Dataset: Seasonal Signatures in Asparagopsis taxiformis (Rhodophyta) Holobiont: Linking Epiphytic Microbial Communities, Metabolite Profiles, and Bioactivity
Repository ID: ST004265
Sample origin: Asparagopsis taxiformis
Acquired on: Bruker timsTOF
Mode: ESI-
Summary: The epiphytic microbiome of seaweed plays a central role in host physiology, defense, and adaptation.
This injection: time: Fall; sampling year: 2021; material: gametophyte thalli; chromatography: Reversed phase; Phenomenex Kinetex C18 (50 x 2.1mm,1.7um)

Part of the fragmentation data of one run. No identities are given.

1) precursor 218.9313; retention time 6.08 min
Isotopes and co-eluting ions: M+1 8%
126.905:100
218.929:8

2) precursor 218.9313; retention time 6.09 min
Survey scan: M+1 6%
126.905:100
218.931:12

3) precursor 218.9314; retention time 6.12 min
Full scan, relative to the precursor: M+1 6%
126.905:100
218.931:12

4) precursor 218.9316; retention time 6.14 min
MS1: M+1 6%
126.905:100
218.931:12

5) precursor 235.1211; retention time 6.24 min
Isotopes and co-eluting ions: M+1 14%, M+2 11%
177.091:100
235.122:60

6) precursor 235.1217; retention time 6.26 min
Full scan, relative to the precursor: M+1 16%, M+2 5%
177.093:100
190.095:20
218.094:43
220.101:26
235.120:50

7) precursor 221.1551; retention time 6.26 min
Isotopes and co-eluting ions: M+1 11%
221.154:100

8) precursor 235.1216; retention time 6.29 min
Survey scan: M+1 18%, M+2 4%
177.092:100
178.096:30
207.134:21
218.094:20
235.124:54

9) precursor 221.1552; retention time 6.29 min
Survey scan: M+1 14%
126.906:71
221.155:100

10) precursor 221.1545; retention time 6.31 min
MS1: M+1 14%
126.906:48
221.156:100

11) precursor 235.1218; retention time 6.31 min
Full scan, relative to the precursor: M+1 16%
177.093:54
216.852:27
235.120:100

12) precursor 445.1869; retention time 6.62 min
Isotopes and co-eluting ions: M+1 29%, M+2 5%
427.280:100

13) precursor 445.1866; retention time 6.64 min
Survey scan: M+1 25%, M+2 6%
213.943:100
277.181:75
367.161:75

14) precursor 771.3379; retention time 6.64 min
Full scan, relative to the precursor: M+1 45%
115.039:33
119.032:8
145.050:50
146.054:7
265.108:100
266.112:23
283.119:14
385.164:18
403.177:7

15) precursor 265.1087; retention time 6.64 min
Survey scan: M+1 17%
265.146:100

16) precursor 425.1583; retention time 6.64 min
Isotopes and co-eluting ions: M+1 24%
126.904:100
256.883:88

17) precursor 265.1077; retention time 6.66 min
265.149:100
266.156:19
267.146:18

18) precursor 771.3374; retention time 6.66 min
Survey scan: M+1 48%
115.041:17
145.050:45
265.109:100
266.111:7
385.165:10
386.163:6

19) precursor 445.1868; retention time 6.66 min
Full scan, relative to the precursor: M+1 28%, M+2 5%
126.904:100

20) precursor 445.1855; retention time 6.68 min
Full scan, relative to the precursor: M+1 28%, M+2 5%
363.226:100

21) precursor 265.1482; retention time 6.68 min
265.152:100

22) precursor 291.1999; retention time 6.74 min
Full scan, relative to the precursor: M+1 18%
291.199:100

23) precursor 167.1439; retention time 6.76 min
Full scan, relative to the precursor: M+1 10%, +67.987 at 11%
167.141:100

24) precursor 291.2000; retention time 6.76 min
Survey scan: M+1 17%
206.951:28
291.200:100

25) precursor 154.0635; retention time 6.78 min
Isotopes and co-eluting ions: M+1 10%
139.039:100

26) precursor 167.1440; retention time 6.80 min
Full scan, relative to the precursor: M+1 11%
111.082:100

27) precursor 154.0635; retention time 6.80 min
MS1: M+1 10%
139.039:100

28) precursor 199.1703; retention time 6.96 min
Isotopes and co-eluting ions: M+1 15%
199.173:100

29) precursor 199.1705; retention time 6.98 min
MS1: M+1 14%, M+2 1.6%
199.150:11
199.171:100

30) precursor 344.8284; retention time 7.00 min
126.906:100
344.829:39

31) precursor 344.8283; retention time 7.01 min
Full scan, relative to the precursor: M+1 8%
126.905:100
344.828:41

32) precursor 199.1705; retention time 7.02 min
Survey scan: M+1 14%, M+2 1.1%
138.910:3
199.171:100

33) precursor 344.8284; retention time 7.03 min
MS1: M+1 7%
126.905:100
284.096:4
343.295:4
344.829:41

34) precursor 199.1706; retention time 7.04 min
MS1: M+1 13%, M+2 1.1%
181.161:6
199.170:100

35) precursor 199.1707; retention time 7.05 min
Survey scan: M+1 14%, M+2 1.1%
181.161:5
199.170:100

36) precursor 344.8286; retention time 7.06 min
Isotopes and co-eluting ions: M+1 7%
126.906:100
212.874:6
344.828:34

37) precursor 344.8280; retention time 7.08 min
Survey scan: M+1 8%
126.906:100
344.827:44

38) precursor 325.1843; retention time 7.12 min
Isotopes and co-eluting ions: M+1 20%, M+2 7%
183.013:11
325.184:100

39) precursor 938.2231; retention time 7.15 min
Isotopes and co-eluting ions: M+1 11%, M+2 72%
346.738:11
348.806:10
366.724:10
456.704:11
492.577:11
522.573:12
524.568:61
526.564:100
527.562:15
528.557:22
530.555:11
616.556:21
618.551:25
658.462:10
936.229:15
938.211:13

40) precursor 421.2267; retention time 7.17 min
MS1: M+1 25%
421.227:100

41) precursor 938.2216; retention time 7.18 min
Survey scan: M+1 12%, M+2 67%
326.792:13
374.750:13
454.727:14
524.563:55
525.557:13
526.562:100
528.562:31
530.559:17
616.557:18
618.552:19
620.553:17
938.223:20

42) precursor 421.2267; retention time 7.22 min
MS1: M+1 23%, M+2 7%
126.904:10
421.226:100

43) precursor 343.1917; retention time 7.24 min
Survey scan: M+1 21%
126.904:6
343.191:100

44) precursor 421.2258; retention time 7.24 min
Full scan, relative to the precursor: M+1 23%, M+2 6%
421.226:100

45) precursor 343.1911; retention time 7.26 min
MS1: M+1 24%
126.905:10
343.194:100

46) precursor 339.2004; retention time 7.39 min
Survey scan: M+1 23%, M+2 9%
126.904:11
339.201:100

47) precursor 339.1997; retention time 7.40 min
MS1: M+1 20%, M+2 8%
339.200:100

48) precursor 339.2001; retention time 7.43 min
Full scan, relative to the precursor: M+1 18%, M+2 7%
126.905:13
339.201:100

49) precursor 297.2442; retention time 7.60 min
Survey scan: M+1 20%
297.188:32
297.242:100

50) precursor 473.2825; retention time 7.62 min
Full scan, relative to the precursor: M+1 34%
402.846:14
473.282:100

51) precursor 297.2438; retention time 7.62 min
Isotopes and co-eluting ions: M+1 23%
297.245:100

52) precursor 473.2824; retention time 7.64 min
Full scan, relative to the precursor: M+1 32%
116.928:14
126.906:19
473.282:100

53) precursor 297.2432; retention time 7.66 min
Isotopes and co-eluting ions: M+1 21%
279.232:24
297.244:100

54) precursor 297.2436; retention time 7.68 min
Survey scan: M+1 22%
155.109:14
297.243:100

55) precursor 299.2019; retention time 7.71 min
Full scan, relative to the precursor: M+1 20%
280.240:2
299.201:100

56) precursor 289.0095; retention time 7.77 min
126.905:100

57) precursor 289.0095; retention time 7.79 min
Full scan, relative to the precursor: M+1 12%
126.905:100
188.940:25
289.008:15

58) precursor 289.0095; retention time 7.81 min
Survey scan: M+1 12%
126.905:100
289.008:16

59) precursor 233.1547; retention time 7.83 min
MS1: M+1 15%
126.908:2
233.155:100

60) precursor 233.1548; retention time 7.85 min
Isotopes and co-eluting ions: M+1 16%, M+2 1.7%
233.155:100
